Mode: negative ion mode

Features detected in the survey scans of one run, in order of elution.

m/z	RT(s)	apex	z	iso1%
534.062	203	2.9e1	-	-
116.927	203	2.6e1	-	-
1490.179	203	5.1e1	-	-
1136.096	203	2.3e1	-	-
545.014	204	5.7e1	-	-
898.123	204	4.8e1	-	-
422.040	204	4.7e1	-	-
241.002	204	4.6e1	-	-
1092.042	204	4.4e1	1	72
345.915	204	4.4e1	-	-
205.043	204	3.3e1	-	-
929.096	204	2.6e1	-	-
367.091	204	2.3e1	-	-
168.887	204	1.5e1	-	-
945.193	204	1.4e1	-	-
344.899	204	1.2e1	-	-
274.989	204	5.3e1	-	-
946.049	204	3.8e1	-	-
1401.099	204	3.3e1	-	-
465.055	204	3.2e1	-	-
1025.172	204	2.8e1	-	-
448.384	204	2.4e1	-	-
1048.998	204	1.4e1	-	-
121.952	204	1.2e1	-	-
152.894	205	3.8e1	-	-
489.019	205	2.9e1	-	-
703.062	205	2.4e1	-	-
541.977	205	2.2e1	-	-
511.026	205	2.1e1	-	-
953.031	205	2.0e1	-	-
518.992	205	1.3e1	-	-
452.043	205	4.3e1	-	-
517.009	205	3.4e1	-	-
502.971	205	2.7e1	-	-
332.001	205	1.1e1	-	-
552.094	206	3.0e1	-	-
397.988	206	2.6e1	-	-
138.032	206	1.5e1	-	-
311.914	206	1.1e1	-	-
168.837	206	1.0e1	-	-
530.026	207	3.3e1	-	-
183.015	208	2.0e1	-	-
170.829	208	1.1e1	-	-
460.089	208	1.8e1	-	-
902.267	209	4.4e1	1	49
102.946	209	1.6e1	-	-
784.138	210	2.2e1	-	-
134.985	210	8.1e0	-	-
173.870	210	5.1e0	-	-
137.006	210	5.6e1	-	-
160.037	210	4.1e1	-	-
452.056	210	1.1e1	-	-
423.035	211	7.1e0	-	-
112.985	211	5.1e0	-	-
103.922	212	1.3e1	-	-
206.974	212	1.2e1	-	-
306.068	212	8.1e0	-	-
385.109	213	2.0e1	-	-
611.139	213	1.1e1	-	-
145.930	213	9.1e0	-	-
455.097	214	2.5e1	-	-
680.205	214	2.4e1	-	-
436.039	216	4.9e1	-	-
175.059	216	1.5e1	-	-
134.863	216	9.1e0	-	-
183.009	216	1.5e1	-	-
206.968	218	1.0e1	-	-
455.089	218	1.7e1	-	-
168.840	218	5.8e0	-	-
420.047	219	3.8e1	-	-
125.872	219	8.1e0	-	-
464.062	219	1.3e1	-	-
101.941	220	6.1e0	-	-
683.250	221	5.2e1	-	-
162.982	221	9.1e0	-	-
146.932	221	9.1e0	-	-
408.029	221	8.1e0	-	-
159.890	221	3.0e0	-	-
247.057	222	5.2e1	-	-
115.920	222	8.1e0	-	-
116.924	223	2.3e1	-	-
173.872	223	1.0e1	-	-
172.830	223	7.1e0	-	-
136.859	223	5.1e0	-	-
420.042	223	3.9e1	1	22
183.011	223	2.4e1	-	-
136.878	223	3.0e0	-	-
385.108	224	5.5e1	-	-
828.100	224	2.9e1	-	-
778.181	224	8.7e0	-	-
385.115	225	4.7e1	-	-
793.123	225	3.5e1	-	-
1135.281	225	1.5e1	-	-
713.242	225	9.1e0	-	-
112.988	225	4.1e0	-	-
773.184	225	3.1e1	-	-
359.001	226	2.6e1	-	-
785.177	226	1.1e1	-	-
1187.263	226	5.1e0	-	-
229.027	227	5.1e0	-	-
172.826	229	7.1e0	-	-
820.178	230	4.3e1	-	-
862.104	230	3.5e1	1	61
822.148	230	2.8e1	-	-
812.299	230	2.0e1	-	-
427.099	230	5.3e1	-	-
179.066	230	5.1e1	-	-
770.225	230	4.4e1	-	-
506.037	230	3.9e1	-	-
439.029	230	3.3e1	-	-
896.107	230	2.6e1	-	-
864.129	230	1.4e1	-	-
134.981	230	7.1e0	-	-
485.035	231	4.9e1	-	-
519.999	231	4.7e1	-	-
870.146	231	4.1e1	-	-
116.928	231	3.8e1	-	-
367.102	231	3.5e1	-	-
443.047	231	2.4e1	-	-
193.049	231	2.3e1	-	-
600.095	231	2.2e1	-	-
168.839	231	1.0e1	-	-
526.030	231	4.3e1	-	-
646.955	231	2.5e1	-	-
484.031	232	3.1e1	-	-
447.043	233	3.6e1	-	-
433.198	233	1.9e1	-	-
115.920	233	8.4e0	-	-
521.172	233	3.5e1	-	-
784.158	234	1.8e1	-	-
483.059	235	5.5e1	-	-
557.019	235	3.4e1	-	-
575.020	235	3.3e1	-	-
879.152	235	2.9e1	-	-
547.022	235	2.9e1	-	-
527.057	235	2.8e1	-	-
944.164	235	2.5e1	-	-
345.913	235	2.3e1	-	-
863.159	236	3.0e1	-	-
713.115	236	1.9e1	-	-
537.029	236	1.8e1	-	-
926.070	236	1.6e1	-	-
172.824	236	1.6e1	-	-
771.208	236	1.2e1	-	-
420.049	236	4.4e1	-	-
170.832	236	1.0e1	-	-
178.975	236	8.1e0	-	-
677.105	237	1.2e1	-	-
552.182	237	2.7e1	-	-
195.056	237	1.9e1	-	-
825.162	238	4.7e1	-	-
164.043	238	4.2e1	1	17
485.042	239	4.7e1	-	-
325.087	239	4.6e1	-	-
1195.265	239	1.7e1	-	-
583.960	239	9.1e0	-	-
132.869	239	8.1e0	-	-
791.176	239	5.0e1	-	-
779.155	239	3.1e1	-	-
739.200	239	2.8e1	-	-
818.195	239	2.6e1	-	-
839.130	239	2.1e1	-	-
878.065	239	1.3e1	-	-
906.054	239	1.3e1	-	-
121.025	239	1.3e1	-	-
667.176	240	5.6e1	1	31
769.204	240	2.5e1	-	-
450.042	240	2.5e1	-	-
357.127	240	2.1e1	-	-
427.999	240	2.1e1	-	-
836.364	240	2.5e1	-	-
706.194	240	2.2e1	-	-
421.161	241	4.0e1	-	-
386.189	241	5.5e1	-	-
551.174	241	5.1e1	-	-
223.134	242	3.6e1	-	-
352.096	243	4.7e1	-	-
991.357	243	4.7e1	1	53
390.121	243	2.0e1	-	-
193.046	243	4.1e1	-	-
420.037	243	1.8e1	-	-
530.035	243	1.2e1	-	-
784.126	244	1.1e1	-	-
785.213	245	5.3e1	1	36
474.106	245	3.8e1	-	-
734.157	245	1.1e1	-	-
174.878	245	5.1e0	-	-
145.928	246	8.1e0	-	-
747.239	246	2.0e1	1	25
134.990	246	7.1e0	-	-
469.078	247	2.9e1	-	-
447.042	247	2.1e1	-	-
183.012	248	1.9e1	-	-
134.984	248	9.1e0	-	-
513.200	249	2.4e1	-	-
811.271	249	5.1e0	-	-
825.237	249	5.5e1	1	55
675.111	249	1.3e1	-	-
178.977	249	1.2e1	-	-
573.077	249	8.8e0	-	-
115.918	249	8.1e0	-	-
1344.323	250	1.5e1	-	-
487.111	250	5.1e0	-	-
567.127	250	3.7e1	-	-
205.062	251	7.1e0	-	-
434.058	251	5.1e0	-	-
183.016	251	2.1e1	-	-
103.920	252	1.0e1	-	-
513.209	253	5.0e1	-	-
533.158	253	3.0e1	-	-
552.172	253	2.0e1	-	-
134.872	253	9.6e0	-	-
438.177	253	4.6e1	-	-
901.259	254	2.1e1	-	-
829.299	254	8.1e0	-	-
145.929	254	5.1e0	-	-
518.165	256	4.4e1	-	-
1187.312	256	2.0e1	-	-
117.927	256	9.1e0	-	-
132.863	256	6.1e0	-	-
467.014	256	4.8e1	-	-
116.926	256	4.3e1	-	-
596.159	256	3.0e1	1	17
777.259	256	2.3e1	1	27
500.992	257	9.4e0	-	-
101.024	257	4.4e1	-	-
183.011	257	2.6e1	-	-
709.089	257	1.2e1	-	-
611.136	258	2.1e1	-	-
363.085	258	1.3e1	-	-
602.140	258	1.2e1	-	-
236.125	258	1.0e1	-	-
901.231	258	1.1e1	-	-
872.295	258	8.1e0	-	-
535.187	259	4.4e1	-	-
657.157	259	1.3e1	-	-
134.984	259	9.1e0	-	-
747.228	259	6.1e0	-	-
518.167	260	4.4e1	-	-
103.919	260	1.0e1	-	-
162.979	260	8.1e0	-	-
965.314	260	8.1e0	-	-
447.056	261	1.2e1	-	-
101.942	261	5.1e0	-	-
828.302	261	3.0e0	-	-
778.247	261	9.2e0	-	-
206.969	261	7.8e0	-	-
145.931	261	6.1e0	-	-
431.094	262	2.1e1	-	-
784.137	262	8.1e0	-	-
725.207	262	5.1e0	-	-
740.206	262	3.0e1	-	-
183.010	262	1.7e1	-	-
162.979	262	8.1e0	-	-
123.897	263	5.1e0	-	-
420.033	263	1.4e1	-	-
480.099	264	4.0e1	-	-
523.217	264	2.4e1	-	-
443.106	264	6.1e0	-	-
112.987	264	4.1e0	-	-
697.197	264	3.2e1	-	-
985.329	264	4.1e0	-	-
767.147	265	2.2e1	-	-
715.259	265	3.0e0	-	-
127.878	265	5.1e0	-	-
115.920	266	9.1e0	-	-
709.218	266	3.0e0	-	-
329.142	266	5.1e1	-	-
521.198	266	4.6e1	-	-
223.065	266	1.8e1	-	-
809.253	266	4.5e0	-	-
367.165	267	1.1e1	-	-
835.283	267	6.1e0	-	-
414.085	267	1.6e1	-	-
631.238	267	1.6e1	-	-
168.837	267	7.1e0	-	-
847.344	268	5.1e0	-	-
829.304	268	3.8e1	-	-
633.255	268	2.5e1	-	-
617.253	269	4.9e1	-	-
102.947	269	2.4e1	-	-
811.278	269	8.1e0	-	-
634.266	269	1.5e1	-	-
423.183	270	2.5e1	-	-
525.050	270	2.8e1	-	-
259.010	270	1.9e1	-	-
183.011	270	1.8e1	-	-
1008.048	271	5.2e1	-	-
979.074	271	4.1e1	-	-
577.975	271	2.4e1	-	-
154.052	271	1.6e1	-	-
562.987	271	1.4e1	-	-
332.011	271	1.2e1	-	-
520.019	271	9.1e0	-	-
547.987	271	5.3e1	-	-
468.063	271	1.3e1	-	-
534.956	271	1.1e1	-	-
572.995	271	1.1e1	-	-
469.086	271	8.0e0	-	-
587.222	272	2.9e1	1	38
289.083	272	2.0e1	-	-
549.003	272	2.0e1	-	-
152.894	272	1.9e1	-	-
128.935	272	4.1e0	-	-
128.035	272	9.1e0	-	-
511.047	273	3.5e1	-	-
501.145	273	3.4e1	-	-
290.139	274	3.3e1	-	-
473.151	274	2.3e1	-	-
520.080	274	3.9e1	-	-
646.124	275	1.0e1	-	-
699.245	275	6.1e0	-	-
665.119	277	2.7e1	-	-
603.607	277	2.5e1	-	-
697.185	277	9.8e0	-	-
719.071	277	9.1e0	-	-
645.136	277	3.9e1	-	-
704.030	278	2.2e1	-	-
115.921	278	9.1e0	-	-
499.086	278	9.1e0	-	-
206.967	278	8.1e0	-	-
168.837	279	6.9e0	-	-
960.371	279	3.5e1	-	-
153.090	279	1.3e1	-	-
172.824	279	1.2e1	-	-
571.095	279	1.0e1	-	-
170.835	279	1.0e1	-	-
626.238	279	8.1e0	-	-
385.111	280	5.3e1	-	-
723.093	281	7.1e0	-	-
759.234	281	5.1e0	-	-
330.142	282	3.8e1	-	-
146.936	282	1.1e1	-	-
805.240	282	9.4e0	-	-
620.120	282	3.3e1	-	-
360.143	282	1.4e1	-	-
134.857	282	5.0e0	-	-
178.832	282	4.1e0	-	-
103.920	283	1.6e1	-	-
633.274	283	1.5e1	-	-
173.867	283	9.7e0	-	-
773.234	283	5.1e0	-	-
101.022	284	9.1e0	-	-
178.975	284	7.9e0	-	-
387.210	284	5.1e0	-	-
555.223	284	1.9e1	-	-
161.046	285	1.6e1	-	-
116.930	286	4.2e1	-	-
943.231	286	3.0e0	-	-
855.309	287	1.7e1	-	-
835.217	287	4.1e0	-	-
353.103	288	4.8e1	-	-
517.058	288	2.7e1	-	-
577.141	288	2.5e1	-	-
179.052	288	1.5e1	-	-
492.097	288	8.1e0	-	-
138.012	288	4.1e0	-	-
542.011	288	4.2e1	-	-
477.069	288	1.7e1	-	-
595.201	288	1.6e1	-	-
229.019	288	6.1e0	-	-
371.113	289	2.0e1	-	-
604.046	289	1.7e1	-	-
546.001	289	6.1e0	-	-
753.233	289	5.2e1	-	-
563.066	289	2.7e1	-	-
102.949	289	1.6e1	-	-
549.150	289	4.1e0	-	-
387.154	290	2.0e1	-	-
165.056	290	4.8e0	-	-
137.009	290	4.9e1	-	-
415.196	290	1.9e1	-	-
447.059	290	1.3e1	-	-
145.935	290	5.1e0	-	-
125.869	291	8.2e0	-	-
193.052	292	3.6e1	-	-
436.034	292	1.0e1	-	-
361.042	292	8.1e0	-	-
479.115	293	4.5e1	-	-
183.017	293	1.5e1	-	-
1126.056	293	5.0e1	1	60
1094.112	293	2.6e1	-	-
740.068	294	5.3e1	-	-
745.065	294	4.8e1	-	-
1466.124	294	4.4e1	1	63
739.058	294	3.3e1	-	-
750.051	294	2.6e1	-	-
121.027	294	2.0e1	-	-
1464.092	294	1.4e1	-	-
483.006	294	1.1e1	-	-
178.061	294	5.1e1	-	-
207.025	294	4.5e1	-	-
166.058	294	4.2e1	-	-
1041.182	294	3.9e1	1	74
749.059	294	3.5e1	-	-
764.053	294	3.3e1	-	-
767.030	294	2.2e1	-	-
151.036	294	1.8e1	-	-
115.918	294	1.8e1	-	-
519.138	294	1.5e1	-	-
